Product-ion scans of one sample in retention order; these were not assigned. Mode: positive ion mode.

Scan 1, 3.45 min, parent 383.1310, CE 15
147.012 (30.8)
149.908 (30.1)
157.067 (34.6)
187.048 (30.1)
188.083 (39.8)
192.083 (41.4)
207.096 (38.4)
209.109 (30.1)
245.114 (33.1)
255.043 (33.8)
263.130 (100.0)
264.133 (41.4)
280.338 (50.4)
383.130 (33.8)

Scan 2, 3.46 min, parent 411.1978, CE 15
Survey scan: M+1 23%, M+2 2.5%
105.068 (29.8)
135.117 (45.6)
175.048 (39.9)
181.057 (27.2)
189.015 (36.1)
189.043 (30.6)
193.053 (100.0)
199.071 (34.2)
217.029 (26.6)
235.170 (77.8)
237.048 (29.7)
239.076 (26.4)
250.925 (51.3)
411.193 (29.1)

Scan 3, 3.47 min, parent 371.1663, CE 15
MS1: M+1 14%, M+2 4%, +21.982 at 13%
120.092 (56.3)
128.065 (62.0)
133.913 (59.1)
133.979 (54.9)
137.029 (50.7)
149.097 (64.8)
161.977 (87.3)
183.186 (50.7)
195.138 (57.8)
274.060 (100.0)
278.945 (57.8)
290.119 (52.1)
330.081 (57.8)
356.116 (60.5)

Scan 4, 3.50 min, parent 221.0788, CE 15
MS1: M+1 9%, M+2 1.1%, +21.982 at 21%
101.954 (84.9)
107.007 (77.3)
109.012 (92.4)
138.975 (100.0)
151.023 (79.2)
152.094 (66.0)
158.070 (77.3)
159.994 (64.2)
163.041 (98.1)
175.178 (73.6)
177.046 (66.0)
182.056 (62.3)
188.085 (62.3)
198.976 (67.9)

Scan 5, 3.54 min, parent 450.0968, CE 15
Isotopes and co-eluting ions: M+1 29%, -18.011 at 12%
115.053 (10.2)
141.973 (10.9)
166.087 (18.2)
231.153 (18.6)
242.950 (9.9)
259.130 (11.9)
275.162 (100.0)
276.165 (66.3)
277.142 (19.1)
277.173 (10.1)
304.802 (12.1)
349.091 (13.8)
361.142 (10.9)
413.260 (13.3)

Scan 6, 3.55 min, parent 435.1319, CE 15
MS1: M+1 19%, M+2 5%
124.008 (88.5)
125.895 (45.7)
153.026 (100.0)
189.094 (64.3)
197.085 (51.4)
201.047 (55.7)
232.070 (45.7)
235.056 (52.9)
242.095 (57.1)
255.957 (50.0)
258.080 (48.6)
287.123 (61.4)
304.951 (84.3)
420.144 (48.6)

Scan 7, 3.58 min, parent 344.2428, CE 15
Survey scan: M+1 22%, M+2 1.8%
122.975 (19.4)
143.001 (15.1)
144.100 (16.0)
147.117 (44.9)
150.103 (15.1)
167.107 (14.2)
175.109 (14.7)
197.188 (15.5)
213.045 (18.6)
214.087 (15.5)
221.083 (17.7)
232.063 (16.4)
245.083 (22.0)
344.242 (100.0)

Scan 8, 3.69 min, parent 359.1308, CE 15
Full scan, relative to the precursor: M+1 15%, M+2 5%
113.109 (57.4)
129.073 (90.6)
132.905 (50.0)
135.985 (76.5)
137.059 (76.5)
142.945 (82.4)
159.116 (55.9)
198.093 (55.9)
201.090 (100.0)
208.126 (97.1)
236.740 (57.4)
302.785 (81.5)
309.108 (60.3)
327.055 (51.5)

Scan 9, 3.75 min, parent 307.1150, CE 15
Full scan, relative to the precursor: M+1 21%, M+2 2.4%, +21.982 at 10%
115.053 (7.2)
123.961 (7.3)
192.022 (9.7)
192.868 (7.2)
192.872 (12.3)
209.088 (10.9)
209.873 (100.0)
210.873 (13.0)
210.881 (8.1)
228.889 (7.8)
233.085 (10.0)
242.872 (13.2)
250.901 (28.7)
268.907 (7.7)

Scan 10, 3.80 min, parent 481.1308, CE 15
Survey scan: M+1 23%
191.986 (27.1)
232.021 (18.2)
257.047 (17.3)
259.043 (13.7)
261.056 (13.7)
263.058 (20.8)
289.098 (14.5)
304.036 (18.8)
305.046 (79.4)
305.098 (100.0)
307.047 (13.1)
307.112 (25.3)
307.120 (14.5)
308.123 (13.5)

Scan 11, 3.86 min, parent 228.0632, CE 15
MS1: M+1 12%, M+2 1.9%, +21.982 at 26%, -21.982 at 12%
103.057 (57.9)
110.989 (75.4)
117.070 (100.0)
132.007 (50.9)
132.907 (63.1)
149.908 (78.6)
150.911 (40.4)
155.068 (51.9)
164.014 (47.4)
165.071 (52.6)
175.075 (54.4)
184.050 (77.2)
187.011 (42.1)
201.059 (49.1)

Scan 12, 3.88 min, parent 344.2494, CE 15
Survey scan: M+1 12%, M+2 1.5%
113.941 (69.9)
130.065 (75.9)
132.015 (93.8)
172.045 (77.4)
186.013 (86.3)
190.943 (65.5)
195.056 (58.1)
199.179 (100.0)
209.871 (81.8)
228.881 (74.4)
231.175 (61.0)
245.187 (58.1)
250.815 (69.9)
252.071 (77.4)

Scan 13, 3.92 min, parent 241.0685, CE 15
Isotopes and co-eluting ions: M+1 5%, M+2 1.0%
103.056 (24.4)
105.074 (21.6)
116.052 (28.6)
142.053 (20.7)
148.845 (19.7)
153.047 (26.3)
155.091 (23.5)
164.212 (19.3)
172.089 (67.2)
174.005 (16.4)
183.076 (16.4)
198.066 (100.0)
211.092 (21.1)
213.106 (16.9)

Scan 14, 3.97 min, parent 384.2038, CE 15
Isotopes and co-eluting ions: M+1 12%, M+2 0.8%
146.060 (6.0)
174.017 (11.6)
175.819 (6.5)
209.115 (13.7)
246.131 (6.5)
248.140 (7.5)
268.871 (8.6)
311.301 (7.0)
322.887 (7.5)
329.359 (6.0)
338.302 (6.5)
367.161 (6.5)
372.904 (6.2)
384.204 (100.0)

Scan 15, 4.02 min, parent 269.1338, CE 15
117.073 (31.8)
128.064 (29.0)
145.065 (38.3)
147.043 (50.5)
153.024 (100.0)
157.103 (43.9)
171.094 (39.3)
174.030 (53.3)
199.148 (52.3)
211.133 (28.9)
223.061 (40.2)
225.031 (36.6)
252.111 (33.6)
254.199 (29.9)

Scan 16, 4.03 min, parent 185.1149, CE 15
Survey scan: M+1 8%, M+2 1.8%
123.028 (75.7)
126.046 (100.0)
129.069 (97.3)
139.055 (48.7)
139.135 (43.2)
144.089 (62.2)
145.100 (64.8)
146.109 (72.9)
155.020 (40.6)
170.053 (45.9)
171.077 (45.9)

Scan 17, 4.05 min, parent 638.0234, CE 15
117.066 (44.8)
145.062 (53.8)
159.114 (54.5)
175.119 (41.5)
185.165 (35.4)
214.083 (69.2)
232.091 (70.0)
259.142 (29.1)
285.155 (57.0)
313.155 (41.1)
543.324 (100.0)
613.370 (62.5)
613.863 (30.7)
632.350 (43.0)

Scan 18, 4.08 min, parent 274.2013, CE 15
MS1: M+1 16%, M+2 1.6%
103.056 (92.1)
105.070 (53.2)
118.039 (50.0)
126.969 (46.8)
131.048 (59.6)
132.904 (55.3)
135.048 (85.1)
144.104 (74.5)
147.084 (48.9)
149.908 (45.8)
175.075 (53.2)
176.964 (100.0)
195.913 (82.6)
274.201 (88.2)

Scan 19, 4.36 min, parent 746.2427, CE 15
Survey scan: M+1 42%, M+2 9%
179.035 (32.0)
207.098 (24.0)
271.164 (26.4)
292.078 (22.3)
293.147 (30.9)
315.130 (100.0)
391.112 (23.4)
402.098 (32.6)
417.022 (26.3)
434.120 (22.3)
475.190 (57.7)
496.356 (22.9)
570.147 (22.9)
571.246 (27.4)

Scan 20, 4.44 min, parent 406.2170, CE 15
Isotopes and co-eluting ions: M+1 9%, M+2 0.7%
146.812 (15.2)
183.057 (17.0)
190.978 (16.1)
217.032 (16.7)
227.098 (16.4)
233.109 (16.5)
233.117 (58.0)
233.152 (100.0)
236.984 (57.8)
237.984 (24.6)
264.804 (17.9)
376.721 (14.0)
406.212 (63.8)
406.219 (94.7)

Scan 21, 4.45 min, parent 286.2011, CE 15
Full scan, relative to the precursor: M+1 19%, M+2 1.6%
115.056 (35.5)
123.015 (54.5)
124.969 (35.5)
128.058 (34.4)
128.062 (31.4)
153.070 (35.5)
172.084 (48.4)
193.870 (38.1)
205.863 (40.7)
209.872 (100.0)
226.081 (31.2)
227.126 (29.7)
227.132 (43.4)
286.199 (65.5)

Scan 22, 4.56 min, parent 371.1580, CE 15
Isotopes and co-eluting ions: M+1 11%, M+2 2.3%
105.070 (10.5)
148.006 (11.8)
173.099 (10.5)
193.119 (100.0)
194.123 (82.9)
194.132 (13.1)
195.127 (29.1)
199.016 (9.0)
199.022 (12.9)
200.027 (38.6)
289.181 (11.5)
352.145 (11.8)
371.153 (37.0)
371.162 (16.2)

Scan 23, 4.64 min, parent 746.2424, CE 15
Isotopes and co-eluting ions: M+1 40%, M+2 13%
137.962 (55.9)
341.077 (42.7)
341.093 (39.7)
377.985 (42.7)
385.202 (69.0)
385.211 (67.8)
423.934 (100.0)
428.470 (57.4)
529.317 (39.7)
555.206 (64.7)
571.179 (61.8)
603.958 (57.4)
675.624 (64.7)
679.165 (45.6)

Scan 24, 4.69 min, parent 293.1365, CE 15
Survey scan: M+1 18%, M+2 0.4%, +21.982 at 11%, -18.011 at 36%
120.082 (89.1)
127.057 (43.8)
129.069 (45.2)
130.931 (100.0)
144.080 (56.2)
147.982 (46.3)
166.935 (87.7)
174.100 (83.5)
186.994 (56.2)
187.044 (54.8)
198.015 (54.8)
231.135 (49.3)
266.837 (52.1)
271.070 (53.4)

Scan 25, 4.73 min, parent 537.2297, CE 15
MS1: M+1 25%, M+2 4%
136.080 (3.6)
190.056 (4.7)
212.116 (3.9)
225.918 (4.7)
238.059 (4.5)
262.825 (3.7)
329.172 (5.5)
343.187 (44.4)
344.184 (4.4)
360.121 (7.6)
361.200 (100.0)
362.165 (5.6)
362.202 (28.6)
537.231 (3.8)

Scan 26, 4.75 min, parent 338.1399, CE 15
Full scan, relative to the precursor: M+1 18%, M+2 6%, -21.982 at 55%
106.074 (35.5)
137.977 (37.8)
162.011 (50.9)
163.005 (46.1)
170.104 (43.8)
176.029 (36.7)
180.926 (41.4)
191.008 (33.1)
198.000 (36.7)
225.078 (36.7)
237.052 (35.5)
309.057 (34.3)
324.085 (40.2)
338.139 (100.0)

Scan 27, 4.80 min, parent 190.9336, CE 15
118.061 (48.8)
119.087 (91.2)
122.067 (61.8)
126.949 (47.1)
134.073 (55.9)
139.038 (41.2)
150.910 (49.8)
151.029 (82.4)
161.093 (44.1)
173.134 (55.9)
174.040 (100.0)
187.800 (67.6)

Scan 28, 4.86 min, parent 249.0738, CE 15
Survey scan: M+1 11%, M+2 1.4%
132.905 (49.7)
141.068 (7.6)
149.907 (100.0)
150.918 (15.8)
167.914 (14.2)
167.918 (37.4)
168.923 (9.4)
173.054 (6.6)
177.128 (7.3)
190.937 (8.7)
203.108 (38.5)
211.065 (6.6)
215.142 (9.5)
239.004 (12.6)

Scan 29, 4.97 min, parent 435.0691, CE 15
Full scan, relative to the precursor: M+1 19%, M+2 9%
162.997 (15.5)
180.075 (14.0)
187.974 (11.3)
267.056 (15.5)
273.040 (19.1)
294.086 (20.3)
309.999 (11.6)
325.060 (12.7)
331.117 (31.5)
339.082 (15.1)
353.097 (100.0)
354.098 (12.2)
355.119 (27.7)
435.069 (20.6)

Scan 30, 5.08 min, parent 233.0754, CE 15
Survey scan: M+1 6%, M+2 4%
119.036 (13.3)
130.911 (13.3)
132.905 (100.0)
133.908 (15.2)
133.912 (19.8)
142.020 (19.5)
149.907 (88.8)
150.916 (76.5)
163.991 (12.8)
167.916 (49.3)
168.925 (17.6)
172.914 (14.3)
173.929 (39.0)
179.108 (14.3)

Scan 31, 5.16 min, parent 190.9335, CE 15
105.069 (81.2)
106.065 (18.8)
107.049 (35.0)
113.965 (43.5)
117.070 (26.2)
132.060 (18.8)
133.076 (21.3)
133.103 (61.2)
133.905 (58.7)
145.106 (28.8)
150.915 (47.5)
159.078 (22.0)
172.925 (27.5)
174.136 (100.0)

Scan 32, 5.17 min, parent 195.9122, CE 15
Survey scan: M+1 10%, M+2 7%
117.961 (51.5)
118.920 (39.7)
120.954 (100.0)
125.988 (38.2)
128.825 (38.2)
129.069 (42.7)
133.104 (29.4)
135.044 (25.0)
137.980 (61.8)
138.965 (70.6)
139.006 (29.2)
140.067 (54.4)
141.068 (70.6)
156.964 (23.5)

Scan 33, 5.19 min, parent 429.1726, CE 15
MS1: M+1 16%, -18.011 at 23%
126.950 (26.1)
129.068 (23.9)
132.080 (23.0)
174.091 (42.6)
180.102 (100.0)
218.084 (43.3)
253.135 (46.3)
253.144 (87.0)
255.094 (21.9)
260.091 (36.5)
265.852 (22.2)
304.083 (21.8)
306.098 (74.2)
429.168 (45.0)

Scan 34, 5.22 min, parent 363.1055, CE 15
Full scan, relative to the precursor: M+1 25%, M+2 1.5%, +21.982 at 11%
147.913 (25.2)
155.019 (26.0)
159.054 (23.5)
168.080 (24.4)
177.055 (30.2)
181.008 (39.5)
187.076 (71.4)
190.893 (21.9)
191.035 (37.3)
199.022 (100.0)
223.048 (35.3)
246.833 (24.4)
258.312 (39.5)
351.746 (36.1)

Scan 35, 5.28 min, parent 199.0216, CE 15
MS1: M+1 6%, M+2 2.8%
105.058 (28.9)
111.070 (42.3)
121.999 (63.5)
140.930 (48.1)
141.072 (78.9)
157.101 (50.0)
157.985 (34.6)
158.959 (53.9)
172.039 (40.4)
182.097 (100.0)
196.092 (28.9)

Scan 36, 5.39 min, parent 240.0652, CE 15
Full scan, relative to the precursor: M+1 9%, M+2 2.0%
116.928 (97.4)
119.089 (56.4)
131.060 (59.0)
133.913 (71.8)
151.075 (71.8)
155.951 (100.0)
165.068 (100.0)
176.900 (59.0)
185.898 (76.9)
188.837 (66.7)
199.102 (69.2)
212.942 (87.2)
218.129 (69.2)
231.102 (79.5)

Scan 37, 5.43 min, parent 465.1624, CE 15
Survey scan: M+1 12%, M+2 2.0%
120.975 (47.0)
172.069 (58.0)
180.984 (32.0)
196.940 (87.0)
220.013 (32.0)
231.130 (82.0)
232.011 (33.0)
260.138 (40.0)
288.130 (100.0)
289.153 (59.0)
303.056 (36.0)
312.111 (33.0)
358.416 (39.0)
392.224 (35.0)

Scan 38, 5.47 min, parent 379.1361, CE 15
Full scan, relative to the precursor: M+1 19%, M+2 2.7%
137.051 (19.8)
143.088 (12.8)
164.030 (12.1)
189.094 (16.9)
216.074 (32.2)
217.083 (27.8)
222.152 (13.4)
233.947 (42.4)
301.203 (13.1)
320.116 (16.9)
343.113 (13.4)
360.737 (14.4)
379.135 (100.0)
379.141 (36.2)

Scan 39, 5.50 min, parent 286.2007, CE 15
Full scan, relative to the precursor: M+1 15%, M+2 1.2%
161.030 (24.0)
166.106 (25.0)
169.110 (20.3)
170.064 (21.7)
176.965 (25.7)
180.066 (17.4)
184.172 (16.5)
199.007 (19.8)
209.874 (97.9)
227.126 (20.7)
227.883 (32.1)
229.892 (15.6)
247.027 (24.0)
286.205 (100.0)

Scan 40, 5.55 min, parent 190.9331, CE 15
109.064 (50.8)
109.960 (54.2)
113.965 (61.0)
117.071 (32.2)
121.104 (32.2)
123.118 (42.4)
127.053 (39.0)
131.076 (100.0)
131.965 (28.6)
132.053 (50.6)
133.064 (50.8)
137.006 (49.1)
166.081 (47.5)
173.127 (32.2)

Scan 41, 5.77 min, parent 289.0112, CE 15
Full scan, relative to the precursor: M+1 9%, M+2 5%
117.071 (61.7)
119.083 (61.7)
126.015 (56.7)
132.898 (71.7)
135.077 (58.3)
137.063 (53.3)
145.093 (61.7)
152.067 (56.7)
166.120 (90.0)
170.098 (83.3)
173.093 (71.7)
206.056 (63.3)
209.060 (100.0)
230.128 (88.3)

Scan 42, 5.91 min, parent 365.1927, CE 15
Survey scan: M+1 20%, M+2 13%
105.069 (32.9)
110.107 (26.8)
115.101 (29.2)
128.063 (38.9)
133.105 (38.9)
134.992 (26.1)
162.017 (24.9)
163.111 (28.6)
183.115 (32.9)
215.135 (38.9)
287.125 (100.0)
291.128 (27.4)
294.169 (65.1)
295.209 (49.9)

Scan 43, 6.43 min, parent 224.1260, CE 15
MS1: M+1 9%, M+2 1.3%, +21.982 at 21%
111.027 (100.0)
121.064 (83.4)
131.086 (74.9)
131.971 (92.0)
143.083 (85.6)
146.069 (62.1)
155.060 (70.6)
157.102 (62.1)
171.082 (81.3)
184.100 (62.1)
189.026 (66.3)
194.079 (79.2)
197.101 (66.3)
210.119 (66.3)

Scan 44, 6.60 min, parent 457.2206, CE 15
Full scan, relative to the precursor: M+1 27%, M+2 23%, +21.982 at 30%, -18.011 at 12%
129.070 (39.0)
155.087 (20.9)
156.101 (18.5)
165.094 (22.7)
199.148 (21.6)
214.095 (19.5)
253.160 (20.2)
281.172 (78.8)
283.188 (100.0)
283.194 (23.4)
284.136 (21.3)
285.144 (27.0)
308.087 (32.7)
384.084 (18.8)

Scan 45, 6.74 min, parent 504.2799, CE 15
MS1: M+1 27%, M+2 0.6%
329.173 (100.0)
330.176 (21.1)

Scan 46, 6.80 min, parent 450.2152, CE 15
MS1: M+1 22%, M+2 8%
275.162 (100.0)
276.165 (18.1)
277.142 (2.3)
277.167 (2.9)
277.178 (5.9)

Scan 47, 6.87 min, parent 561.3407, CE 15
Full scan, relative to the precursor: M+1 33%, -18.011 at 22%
121.099 (29.0)
143.891 (47.0)
159.118 (30.5)
171.116 (25.5)
240.181 (24.5)
301.165 (25.5)
325.172 (42.0)
367.298 (32.0)
385.304 (72.4)
385.313 (33.4)
387.247 (33.1)
387.255 (32.4)
561.333 (37.8)
561.344 (100.0)

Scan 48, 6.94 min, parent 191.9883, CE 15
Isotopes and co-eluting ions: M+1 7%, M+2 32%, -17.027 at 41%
107.048 (19.8)
111.004 (31.3)
135.046 (38.6)
135.081 (24.0)
138.032 (20.9)
151.055 (83.2)
152.056 (30.9)
152.064 (33.8)
153.065 (27.1)
163.053 (53.2)
165.070 (100.0)
176.887 (15.6)
178.032 (30.2)
178.076 (95.0)

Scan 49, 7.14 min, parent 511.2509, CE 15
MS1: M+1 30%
107.085 (14.6)
267.086 (9.8)
333.184 (16.2)
334.231 (10.3)
335.220 (100.0)
335.254 (8.9)
336.223 (30.1)
337.226 (21.8)
337.236 (82.9)
337.267 (11.4)
338.240 (21.8)
339.144 (17.0)
419.238 (9.4)
427.184 (9.4)

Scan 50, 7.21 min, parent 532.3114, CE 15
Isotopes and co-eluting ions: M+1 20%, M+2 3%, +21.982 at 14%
136.923 (17.8)
159.083 (4.9)
168.027 (3.6)
178.915 (3.6)
231.105 (4.0)
341.196 (6.6)
357.203 (8.0)
359.216 (100.0)
360.224 (24.3)
393.227 (4.2)
409.136 (15.2)
414.164 (3.9)
427.148 (3.8)
532.315 (8.7)

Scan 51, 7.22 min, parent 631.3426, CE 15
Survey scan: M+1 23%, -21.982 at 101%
211.956 (8.4)
273.092 (7.6)
374.205 (9.5)
408.258 (13.0)
423.007 (8.0)
452.250 (31.4)
453.246 (11.0)
455.311 (100.0)
456.306 (18.9)
456.316 (23.4)
459.342 (11.0)
468.157 (7.4)
527.731 (8.4)
631.338 (62.9)

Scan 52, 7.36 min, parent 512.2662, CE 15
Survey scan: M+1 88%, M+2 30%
185.046 (5.2)
235.202 (4.2)
279.166 (4.7)
294.949 (5.5)
311.274 (5.8)
337.236 (100.0)
338.240 (15.6)
339.212 (6.3)
339.248 (5.0)
339.262 (8.8)
339.289 (6.9)
414.307 (5.1)
464.540 (5.2)
498.318 (5.2)

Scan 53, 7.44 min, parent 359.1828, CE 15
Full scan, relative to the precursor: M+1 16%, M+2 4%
129.162 (72.9)
131.829 (59.3)
142.142 (74.6)
167.147 (84.8)
172.124 (83.1)
231.045 (62.7)
244.102 (61.0)
259.055 (89.8)
296.007 (94.9)
307.321 (64.4)
336.237 (66.1)
341.656 (100.0)
353.333 (76.3)
359.181 (71.2)

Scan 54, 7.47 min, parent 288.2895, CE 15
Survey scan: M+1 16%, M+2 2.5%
102.092 (19.7)
116.951 (44.9)
119.087 (40.1)
128.062 (33.1)
134.986 (26.0)
145.104 (27.6)
147.119 (25.2)
156.093 (23.6)
160.055 (24.4)
167.006 (19.7)
169.108 (19.7)
185.059 (36.3)
195.071 (26.8)
288.286 (100.0)

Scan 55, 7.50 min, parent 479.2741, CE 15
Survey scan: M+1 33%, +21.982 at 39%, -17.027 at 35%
107.060 (13.6)
124.060 (17.7)
135.090 (22.3)
169.017 (17.3)
196.127 (13.2)
209.082 (15.9)
242.815 (13.6)
305.214 (15.0)
306.205 (21.2)
307.230 (14.6)
421.151 (21.4)
437.196 (12.3)
438.293 (100.0)
461.195 (19.6)

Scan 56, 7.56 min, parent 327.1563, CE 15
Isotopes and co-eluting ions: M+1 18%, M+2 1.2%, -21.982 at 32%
105.074 (28.6)
108.090 (37.1)
130.052 (68.6)
168.084 (30.0)
181.138 (58.6)
188.017 (28.6)
192.103 (52.9)
200.024 (50.0)
202.897 (28.6)
209.875 (100.0)
211.874 (32.9)
227.884 (36.7)
230.110 (67.1)
268.903 (34.3)

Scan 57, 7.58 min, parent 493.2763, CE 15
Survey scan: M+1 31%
123.038 (4.9)
173.160 (3.9)
213.075 (8.6)
245.143 (4.7)
319.230 (8.6)
321.250 (3.3)
369.447 (4.0)
391.176 (7.8)
417.257 (6.4)
423.273 (3.6)
475.263 (44.6)
475.275 (15.2)
476.268 (16.4)
493.277 (100.0)

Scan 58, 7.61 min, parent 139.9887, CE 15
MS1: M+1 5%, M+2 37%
112.062 (100.0)

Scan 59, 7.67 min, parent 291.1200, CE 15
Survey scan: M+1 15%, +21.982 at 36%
125.074 (61.1)
133.103 (88.9)
145.066 (74.5)
151.117 (52.8)
155.087 (72.2)
166.018 (77.8)
198.069 (55.6)
209.131 (66.7)
210.130 (97.2)
215.022 (91.7)
215.086 (44.4)
247.042 (100.0)
275.165 (55.6)
279.125 (44.4)

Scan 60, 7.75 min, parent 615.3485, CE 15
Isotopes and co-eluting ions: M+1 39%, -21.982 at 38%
135.979 (50.0)
183.053 (36.5)
186.946 (57.7)
248.288 (48.1)
324.830 (98.1)
342.031 (48.1)
422.797 (69.2)
423.189 (40.4)
426.172 (42.3)
440.158 (63.5)
440.323 (42.3)
479.250 (100.0)
549.105 (48.1)
604.935 (53.9)

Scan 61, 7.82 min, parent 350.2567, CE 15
105.034 (69.9)
115.096 (61.7)
123.084 (78.7)
125.023 (51.1)
129.919 (55.3)
143.091 (93.6)
147.087 (72.4)
171.120 (100.0)
178.077 (53.2)
180.093 (55.3)
219.141 (48.9)
269.054 (68.1)
277.119 (53.2)
305.240 (93.6)

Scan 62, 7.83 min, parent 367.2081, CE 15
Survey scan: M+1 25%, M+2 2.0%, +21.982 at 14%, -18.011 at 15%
130.065 (70.0)
144.089 (45.6)
157.105 (43.3)
160.099 (57.8)
171.097 (32.2)
183.100 (40.0)
194.991 (26.4)
196.027 (26.7)
198.126 (100.0)
199.130 (60.0)
213.164 (32.2)
220.942 (32.2)
242.193 (30.0)
349.235 (38.9)

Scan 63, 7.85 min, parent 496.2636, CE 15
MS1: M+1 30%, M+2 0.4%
165.930 (11.6)
186.827 (10.8)
191.906 (13.2)
276.237 (10.3)
277.090 (11.4)
321.180 (14.8)
341.266 (16.6)
347.773 (10.8)
388.246 (14.3)
407.902 (11.6)
420.339 (15.1)
445.385 (11.6)
485.029 (11.4)
496.262 (100.0)

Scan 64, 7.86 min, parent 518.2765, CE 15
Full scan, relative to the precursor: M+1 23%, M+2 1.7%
113.909 (64.0)
139.007 (68.0)
229.079 (68.0)
262.190 (78.0)
271.080 (86.0)
328.151 (70.0)
345.242 (66.0)
350.654 (74.0)
367.735 (70.0)
419.229 (94.0)
426.999 (70.0)
452.348 (100.0)
481.039 (74.0)
511.118 (100.0)

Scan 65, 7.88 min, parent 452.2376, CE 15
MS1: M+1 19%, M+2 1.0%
161.132 (25.6)
177.037 (41.9)
181.055 (26.7)
186.913 (26.7)
191.044 (32.6)
221.872 (26.7)
245.962 (32.6)
281.051 (26.7)
282.287 (33.7)
346.850 (27.9)
348.183 (26.7)
354.129 (26.7)
431.810 (45.3)
452.234 (100.0)

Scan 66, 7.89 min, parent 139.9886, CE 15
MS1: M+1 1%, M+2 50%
115.052 (100.0)

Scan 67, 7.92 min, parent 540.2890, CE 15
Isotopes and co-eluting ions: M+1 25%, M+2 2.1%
101.062 (6.2)
121.065 (7.2)
158.046 (9.0)
168.103 (8.6)
172.896 (9.9)
196.920 (7.2)
255.107 (9.0)
392.419 (8.0)
406.171 (8.8)
436.012 (7.6)
474.246 (6.2)
476.927 (7.4)
498.177 (12.5)
540.289 (100.0)

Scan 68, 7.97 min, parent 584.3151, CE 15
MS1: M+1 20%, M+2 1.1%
123.133 (72.2)
227.132 (58.3)
242.016 (80.6)
256.832 (58.3)
274.107 (91.7)
279.073 (66.7)
293.972 (83.3)
301.268 (83.3)
363.252 (55.6)
397.216 (100.0)
405.295 (52.8)
432.910 (63.9)
438.742 (55.6)
507.280 (52.8)

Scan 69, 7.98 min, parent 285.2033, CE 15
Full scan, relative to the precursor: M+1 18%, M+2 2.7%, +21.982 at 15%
115.057 (54.7)
120.080 (63.3)
150.051 (71.4)
161.804 (57.1)
170.035 (46.9)
171.117 (53.0)
216.894 (63.3)
222.037 (67.3)
233.141 (53.1)
250.222 (97.9)
253.900 (100.0)
258.017 (53.1)
285.199 (70.0)
285.207 (91.6)

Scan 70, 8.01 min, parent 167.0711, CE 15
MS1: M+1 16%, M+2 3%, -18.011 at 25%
148.078 (100.0)

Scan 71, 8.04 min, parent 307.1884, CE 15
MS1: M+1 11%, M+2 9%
113.023 (69.8)
119.132 (74.4)
145.050 (100.0)
151.058 (72.1)
171.126 (81.4)
178.071 (83.7)
178.080 (76.8)
231.963 (90.7)
232.123 (88.4)
240.302 (69.8)
269.965 (83.7)
304.036 (95.4)
307.184 (73.3)
307.192 (98.8)

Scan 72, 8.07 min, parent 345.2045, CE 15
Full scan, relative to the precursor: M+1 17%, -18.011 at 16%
115.055 (68.7)
150.915 (38.5)
155.087 (53.9)
164.061 (61.3)
164.932 (38.5)
186.091 (51.3)
198.858 (41.0)
239.150 (38.5)
278.900 (100.0)
332.123 (51.3)
343.206 (100.0)

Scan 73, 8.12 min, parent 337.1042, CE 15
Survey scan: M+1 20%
121.063 (35.3)
121.103 (94.1)
128.062 (44.9)
128.071 (43.1)
141.072 (37.1)
150.061 (84.3)
155.109 (37.3)
165.874 (37.3)
171.046 (43.1)
178.877 (54.9)
195.045 (45.1)
209.117 (60.8)
227.211 (74.5)
296.297 (100.0)

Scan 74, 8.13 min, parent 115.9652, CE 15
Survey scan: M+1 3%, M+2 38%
113.744 (100.0)

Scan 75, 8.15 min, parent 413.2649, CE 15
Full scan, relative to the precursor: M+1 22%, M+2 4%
139.173 (11.9)
155.087 (17.7)
158.106 (11.9)
163.050 (17.2)
171.217 (13.2)
201.164 (10.6)
329.169 (28.9)
349.146 (15.5)
377.253 (14.1)
396.222 (100.0)
396.228 (63.8)
396.330 (19.9)
397.229 (31.8)
399.220 (12.8)

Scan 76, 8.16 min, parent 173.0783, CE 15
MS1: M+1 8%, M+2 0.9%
128.105 (61.0)
133.077 (70.8)
135.090 (46.3)
146.071 (100.0)
156.079 (41.5)
159.081 (90.2)

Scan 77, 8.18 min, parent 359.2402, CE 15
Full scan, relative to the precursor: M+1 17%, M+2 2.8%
121.124 (0.8)
125.155 (0.8)
140.961 (0.7)
196.043 (0.6)
232.289 (0.8)
244.023 (1.2)
263.246 (0.8)
266.908 (0.8)
272.326 (1.3)
277.177 (0.7)
291.025 (0.7)
336.407 (0.7)
338.301 (0.6)
359.240 (100.0)

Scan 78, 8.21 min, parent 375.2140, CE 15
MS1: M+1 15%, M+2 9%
148.091 (63.4)
159.118 (48.8)
184.884 (51.2)
198.069 (85.4)
250.096 (53.7)
253.192 (75.6)
266.922 (100.0)
295.853 (46.3)
302.186 (46.3)
334.179 (48.8)
367.660 (65.9)

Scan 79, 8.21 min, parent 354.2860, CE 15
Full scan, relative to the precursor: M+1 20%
105.069 (72.5)
120.976 (100.0)
130.081 (62.5)
164.873 (57.5)
184.808 (75.0)
185.130 (47.5)
195.117 (50.0)
213.071 (75.0)
227.195 (57.5)
252.139 (45.0)
263.079 (55.0)
274.079 (95.0)
309.222 (85.0)
312.224 (77.5)

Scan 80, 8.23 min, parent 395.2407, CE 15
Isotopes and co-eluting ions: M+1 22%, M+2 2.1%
103.057 (16.2)
147.995 (15.5)
151.924 (17.0)
158.950 (17.8)
181.874 (14.7)
193.214 (13.6)
199.871 (15.5)
279.996 (13.6)
289.071 (14.7)
323.255 (23.8)
331.069 (17.8)
344.054 (14.4)
359.264 (14.0)
395.239 (100.0)

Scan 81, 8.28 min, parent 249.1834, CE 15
105.069 (67.9)
132.019 (96.4)
149.021 (64.3)
149.903 (81.4)
149.907 (50.3)
197.023 (100.0)
206.070 (53.6)
229.075 (53.6)
245.120 (82.1)

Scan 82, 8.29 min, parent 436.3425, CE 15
119.051 (29.8)
131.060 (31.6)
186.911 (31.6)
245.827 (28.1)
248.032 (42.1)
251.050 (35.1)
257.152 (79.0)
284.067 (100.0)
297.260 (36.8)
297.801 (26.3)
309.741 (29.8)
347.292 (29.8)
399.145 (29.8)

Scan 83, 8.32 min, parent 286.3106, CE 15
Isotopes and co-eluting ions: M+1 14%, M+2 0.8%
106.855 (52.8)
134.095 (42.7)
160.991 (50.6)
173.115 (37.7)
184.890 (64.2)
185.056 (41.3)
185.080 (52.8)
188.092 (43.4)
188.841 (41.5)
215.843 (45.3)
225.955 (71.7)
241.976 (35.8)
245.149 (58.5)
286.309 (100.0)

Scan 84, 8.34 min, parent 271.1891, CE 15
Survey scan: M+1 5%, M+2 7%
117.069 (38.5)
131.089 (28.9)
133.021 (37.7)
142.077 (28.9)
163.108 (100.0)
166.080 (55.8)
169.929 (40.4)
174.043 (51.9)
187.142 (67.3)
192.006 (82.7)
196.110 (76.9)
225.071 (67.3)
243.181 (69.2)

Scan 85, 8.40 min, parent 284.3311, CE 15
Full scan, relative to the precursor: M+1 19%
119.059 (39.0)
135.099 (53.7)
146.092 (53.7)
179.064 (51.2)
181.105 (65.9)
189.152 (70.8)
203.070 (36.6)
203.147 (87.6)
273.089 (36.6)
275.922 (58.5)
284.333 (100.0)

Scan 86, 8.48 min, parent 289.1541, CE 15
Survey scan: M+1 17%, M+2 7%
134.981 (100.0)
141.073 (53.6)
145.076 (82.2)
149.097 (64.3)
172.100 (75.0)
186.908 (57.1)
203.081 (78.6)

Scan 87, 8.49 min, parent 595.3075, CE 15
239.883 (6.3)
242.863 (6.6)
293.822 (7.8)
314.261 (8.8)
419.275 (100.0)
419.313 (6.8)
420.277 (17.1)
421.275 (6.6)
459.504 (6.3)
485.437 (9.7)
512.529 (6.3)
533.209 (41.0)
590.154 (6.6)
595.306 (29.0)

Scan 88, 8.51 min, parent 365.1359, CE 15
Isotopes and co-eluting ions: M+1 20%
118.065 (13.3)
163.052 (15.5)
164.872 (19.0)
211.085 (14.7)
219.189 (14.0)
248.103 (11.9)
257.215 (25.3)
276.016 (18.3)
278.306 (11.2)
299.317 (26.0)
308.289 (16.1)
320.814 (11.2)
324.322 (14.7)
365.136 (100.0)

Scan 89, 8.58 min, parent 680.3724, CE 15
147.079 (19.8)
316.890 (12.2)
341.026 (14.2)
499.226 (15.8)
507.328 (22.9)
545.019 (12.2)
550.364 (11.7)
614.346 (28.5)
616.163 (11.7)
638.347 (28.0)
663.353 (11.7)
664.307 (15.3)
680.363 (100.0)
680.380 (36.9)

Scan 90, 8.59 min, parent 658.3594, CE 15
184.894 (10.3)
227.129 (15.2)
248.850 (17.9)
263.163 (19.0)
371.219 (28.8)
391.872 (10.3)
460.746 (11.4)
592.328 (35.3)
592.827 (15.7)
612.333 (15.2)
622.827 (16.3)
627.504 (15.2)
658.353 (100.0)
658.369 (86.4)

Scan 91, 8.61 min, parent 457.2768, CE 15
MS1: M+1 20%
110.062 (70.6)
121.028 (76.5)
128.957 (67.6)
164.930 (58.1)
184.887 (84.5)
185.889 (58.8)
195.837 (76.5)
236.837 (50.0)
246.987 (61.8)
333.026 (64.7)
345.137 (58.8)
361.206 (73.5)
391.197 (100.0)
395.745 (97.1)

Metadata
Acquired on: Waters SYNAPT G2-S
